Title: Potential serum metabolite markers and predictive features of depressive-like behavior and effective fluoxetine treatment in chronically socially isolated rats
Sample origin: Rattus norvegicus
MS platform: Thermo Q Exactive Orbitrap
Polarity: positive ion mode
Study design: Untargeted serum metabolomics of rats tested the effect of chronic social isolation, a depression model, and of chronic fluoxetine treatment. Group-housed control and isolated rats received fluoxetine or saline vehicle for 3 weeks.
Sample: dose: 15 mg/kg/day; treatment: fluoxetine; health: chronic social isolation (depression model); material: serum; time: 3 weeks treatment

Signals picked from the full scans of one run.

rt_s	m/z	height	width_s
777	266.1593	3.4e5	16
777	60.0446	2.3e5	13
777	89.0684	1.8e5	10
777	651.2441	8.8e4	16
777	834.8872	7.2e4	16
777	274.0915	6.5e4	23
777	656.1990	5.7e4	10
777	88.0505	5.1e4	105
777	634.2180	4.6e4	16
777	138.1023	3.0e4	30
777	356.3514	2.8e4	89
777	122.0598	2.4e4	63
777	77.0700	2.4e4	93
777	141.1021	2.4e4	56
777	295.1131	2.2e4	20
781	298.1003	4.1e5	13
781	305.1449	3.5e5	13
781	238.0447	3.0e5	13
781	522.2021	2.3e5	10
781	180.0863	1.4e5	20
781	425.2112	1.1e5	13
781	342.0641	8.3e4	13
781	268.1019	4.2e4	20
781	250.0915	3.7e4	26
781	140.0105	3.4e4	13
781	259.0909	3.1e4	20
781	261.1078	3.1e4	30
781	205.0969	2.5e4	92
781	165.1020	2.2e4	30
784	235.0921	4.4e5	16
784	320.0822	1.1e5	13
784	133.0316	3.1e4	125
784	168.0652	2.9e4	73
787	144.9819	1.1e6	30
787	120.0654	6.9e5	33
787	138.9951	3.7e5	158
787	180.0216	1.3e5	165
787	226.0117	6.5e4	30
787	169.9770	6.2e4	184
787	100.0392	4.3e4	109
787	155.9736	3.8e4	210
787	152.9947	2.7e4	56
787	155.9934	2.3e4	27
787	136.9998	2.2e4	40
787	228.0072	2.2e4	46
790	146.9801	4.5e5	174
790	141.1133	4.3e5	36
790	133.0607	1.8e5	13
790	76.0757	9.5e4	299
790	220.0813	3.9e4	33
790	371.3145	3.5e4	99
790	273.1665	2.8e4	23
790	201.9906	2.5e4	50
790	170.1173	2.1e4	40
790	137.9982	2.0e4	50
794	295.0953	1.1e5	13
794	243.0945	6.8e4	16
794	241.0289	4.6e4	56
794	354.9311	3.8e4	30
794	107.9667	3.7e4	56
794	260.1234	3.2e4	16
797	169.0969	4.9e5	27
797	152.0704	3.8e5	33
797	134.0598	8.0e4	33
797	151.0863	5.3e4	36
797	338.1549	3.5e4	27
797	111.0439	2.0e4	40
800	277.0458	3.9e5	10
800	156.0719	2.8e4	96
800	188.0915	2.7e4	53
804	224.1125	1.4e5	30
804	124.0756	6.4e4	165
804	86.0234	2.8e4	63
807	698.3394	2.3e5	13
807	246.0943	2.1e5	30
807	288.1911	2.1e5	20
807	238.1544	1.9e5	10
807	243.1446	1.5e5	17
807	668.3341	1.3e5	17
807	302.1338	1.0e5	13
807	262.1028	7.2e4	13
807	130.0609	2.7e4	89
807	196.0037	2.5e4	46
807	109.0714	2.1e4	89
810	105.0423	1.5e6	20
810	582.2922	8.0e5	17
810	114.0661	7.8e5	33
810	266.1592	4.6e5	13
810	60.0446	2.2e5	36
810	227.1385	1.6e5	10
810	206.1019	8.8e4	30
810	238.0889	6.4e4	168
810	103.9551	3.9e4	96
810	254.1495	3.6e4	20
810	589.3183	3.2e4	20
810	158.0810	2.5e4	86
810	159.1126	2.5e4	56
810	210.0572	2.1e4	27
814	163.0711	1.1e5	20
814	158.9638	1.0e5	66
814	643.8063	5.8e4	13
814	143.0813	5.0e4	142
814	667.2396	4.8e4	17
814	302.2182	3.7e4	23
814	672.1946	3.6e4	17
814	216.9224	3.6e4	56
814	406.3286	3.2e4	53
814	230.2476	2.7e4	79
817	474.2549	7.8e4	17
817	309.1288	6.7e4	17
817	270.9770	5.9e4	56
817	808.5804	3.2e4	83
820	777.3744	5.4e5	16
820	246.1079	6.6e4	17
820	788.3643	4.4e4	13
820	189.0730	4.1e4	73
820	189.0867	2.3e4	36
824	141.1132	4.2e5	36
824	260.0523	2.6e5	13
824	135.0026	1.5e5	66
824	278.0798	1.0e5	13
824	250.1772	6.2e4	60
824	80.9479	5.1e4	60
824	393.2967	5.0e4	86
824	109.0758	4.0e4	13
824	181.0282	3.0e4	40
824	325.1601	3.0e4	17
824	274.1754	2.9e4	13
824	413.2655	2.8e4	20
827	60.0446	2.5e5	13
827	182.0922	2.3e5	13
827	124.0886	1.2e5	36
827	786.5985	7.4e4	76
827	810.5982	6.2e4	233
827	157.0605	4.8e4	89
827	219.0972	3.1e4	40
830	335.0726	2.1e5	20
830	82.0526	3.7e4	237
830	401.7696	3.4e4	13
830	132.0806	2.1e4	43
834	187.1438	3.3e5	13
834	349.0818	5.9e4	20
834	226.1645	3.7e4	30
834	152.0259	3.7e4	279
834	71.0693	3.1e4	30
834	182.0090	2.8e4	76
834	202.1223	2.2e4	66
834	222.1485	2.1e4	26
837	794.2952	1.3e6	13
837	221.0180	8.9e5	16
837	124.9993	8.6e5	16
837	259.1071	6.7e5	16
837	64.5263	6.3e5	16
837	665.7448	5.4e5	10
837	605.1809	4.9e5	16
837	537.6951	3.4e5	16
837	502.2872	3.3e5	13
837	408.6428	3.2e5	16
837	553.1672	2.9e5	16
837	140.0105	2.9e5	16
837	166.0260	2.8e5	16
837	98.9840	2.4e5	13
837	358.1121	1.8e5	13
837	280.1073	1.5e5	16
837	571.1869	1.3e5	16
837	166.0613	1.1e5	10
837	443.5872	1.1e5	16
837	64.7771	6.4e4	13
837	83.0398	5.9e4	43
837	443.6043	5.3e4	16
837	87.0997	4.0e4	69
837	188.0704	3.8e4	66
837	195.0052	3.6e4	161
837	156.1016	3.2e4	30
837	787.6007	2.9e4	73
837	105.0698	2.9e4	96
837	101.0725	2.8e4	43
840	296.0650	1.4e6	16
840	84.0806	8.7e5	26
840	83.0576	6.7e5	23
840	258.0914	6.5e5	16
840	67.0417	2.7e5	223
840	258.1322	1.8e5	20
840	358.0340	1.6e5	16
840	258.1360	1.5e5	16
840	284.1058	1.0e5	16
840	442.6363	9.5e4	16
840	70.0216	8.3e4	16
840	141.1020	8.0e4	23
840	238.0863	7.7e4	293
840	239.1483	5.9e4	435
840	221.0119	3.9e4	13
840	105.0442	3.3e4	30
840	168.0766	2.5e4	43
840	73.0841	2.4e4	178
840	117.1020	2.2e4	138
840	154.0860	2.2e4	141
843	74.0600	5.7e5	79
843	348.0785	4.6e5	23
843	83.0578	4.5e5	53
